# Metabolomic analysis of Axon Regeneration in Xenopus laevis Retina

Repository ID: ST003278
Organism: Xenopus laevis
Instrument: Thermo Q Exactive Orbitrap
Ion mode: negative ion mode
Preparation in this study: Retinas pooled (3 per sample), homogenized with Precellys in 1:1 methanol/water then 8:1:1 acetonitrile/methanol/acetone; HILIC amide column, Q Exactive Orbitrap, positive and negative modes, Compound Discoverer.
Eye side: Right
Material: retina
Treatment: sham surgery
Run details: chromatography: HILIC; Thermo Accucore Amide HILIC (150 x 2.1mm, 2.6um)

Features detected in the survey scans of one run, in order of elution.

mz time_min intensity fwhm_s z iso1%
119.9928 3.62 9.7e4 6 - -
268.0765 3.62 7.9e4 9 - -
87.7264 3.64 1.2e5 7 - -
87.7244 3.64 7.9e4 14 - -
789.5353 3.64 6.0e4 22 - -
167.8360 3.69 9.1e4 7 - -
260.1406 3.75 2.1e5 5 - -
264.1356 3.75 9.4e4 5 - -
635.7523 3.75 7.2e4 18 - -
145.9227 3.75 6.6e4 8 - -
720.3185 3.75 4.9e4 7 - -
163.8966 3.75 3.2e4 8 - -
84.0078 3.76 1.8e5 4 - -
135.0748 3.76 1.4e5 7 - -
189.9310 3.76 1.1e5 4 - -
92.9736 3.80 4.2e4 6 - -
116.9274 3.82 2.0e5 6 - -
588.3312 3.89 2.6e5 6 - -
249.9418 3.89 2.2e5 6 - -
878.4988 3.89 1.1e5 7 - -
68.0375 3.89 1.0e5 4 - -
564.3312 3.89 9.9e4 5 - -
137.0905 3.89 5.7e4 6 - -
146.9650 3.90 2.9e5 12 - -
197.8893 3.90 2.2e5 10 - -
157.8714 3.90 1.6e5 5 - -
203.9467 3.90 1.2e5 13 - -
195.0505 3.92 1.4e5 21 - -
87.7283 3.92 1.4e5 9 - -
82.9700 3.94 9.5e4 20 - -
87.7331 3.94 6.7e4 9 - -
720.3332 3.94 5.3e4 10 - -
187.0970 3.96 1.7e5 14 - -
87.7296 3.96 1.3e5 9 - -
215.8790 3.97 8.5e4 5 - -
145.9408 3.99 2.9e5 12 - -
125.8980 3.99 2.2e5 5 - -
180.8990 3.99 1.7e5 12 - -
194.9237 3.99 1.4e5 13 - -
212.9788 4.01 3.0e5 8 - -
125.8992 4.01 2.9e5 4 - -
138.8591 4.01 2.9e5 9 - -
185.8651 4.01 2.9e5 4 - -
421.2269 4.01 2.9e5 5 - -
262.9762 4.01 2.8e5 5 - -
352.0728 4.01 2.8e5 5 - -
151.0252 4.01 2.6e5 20 - -
129.9747 4.01 2.6e5 5 - -
207.8363 4.01 2.6e5 8 - -
68.9944 4.01 2.5e5 13 - -
165.0004 4.01 2.4e5 8 - -
205.8392 4.01 2.3e5 5 - -
248.9732 4.01 1.9e5 7 - -
194.9881 4.01 1.6e5 7 - -
135.9700 4.01 1.5e5 13 - -
629.3215 4.01 1.4e5 10 - -
172.0815 4.01 1.3e5 8 - -
264.1355 4.01 1.3e5 23 - -
142.8957 4.01 1.1e5 8 - -
87.7304 4.01 9.3e4 16 - -
159.8778 4.01 8.7e4 9 - -
106.0215 4.04 1.2e5 18 - -
172.0836 4.06 3.1e5 20 - -
526.2942 4.06 1.5e5 9 - -
214.0214 4.06 9.2e4 5 - -
91.4907 4.06 8.0e4 5 - -
115.0026 4.06 7.9e4 7 - -
210.0612 4.08 1.7e5 8 - -
193.8150 4.08 1.5e5 14 - -
94.9796 4.08 1.1e5 14 - -
130.0499 4.08 9.6e4 17 - -
160.0221 4.08 7.9e4 6 - -
564.3312 4.09 2.5e5 16 - -
232.1090 4.09 2.2e5 12 - -
258.0466 4.09 1.6e5 10 - -
87.7241 4.09 9.2e4 20 - -
552.3082 4.09 5.9e4 7 - -
138.9793 4.09 5.4e4 13 - -
231.9315 4.11 2.9e5 12 - -
260.1406 4.11 2.3e5 6 - -
245.9473 4.11 1.8e5 8 - -
68.0376 4.11 1.7e5 7 - -
156.0558 4.11 1.5e5 8 - -
87.7235 4.11 1.4e5 12 - -
87.7210 4.11 7.6e4 6 - -
878.4988 4.13 1.7e5 20 1 62
614.3480 4.13 1.2e5 16 - -
478.2944 4.13 1.1e5 15 - -
512.2997 4.13 7.8e4 10 - -
87.7260 4.15 1.0e5 23 - -
131.0703 4.15 9.3e4 15 - -
73.9693 4.15 5.9e4 19 - -
128.0172 4.16 9.7e4 12 - -
83.0868 4.16 5.1e4 7 - -
157.0498 4.16 4.8e4 5 - -
267.0737 4.18 1.2e5 22 - -
565.3349 4.18 6.6e4 16 - -
105.9593 4.20 1.1e5 13 - -
151.0446 4.22 8.1e4 16 - -
159.8443 4.25 2.1e5 5 - -
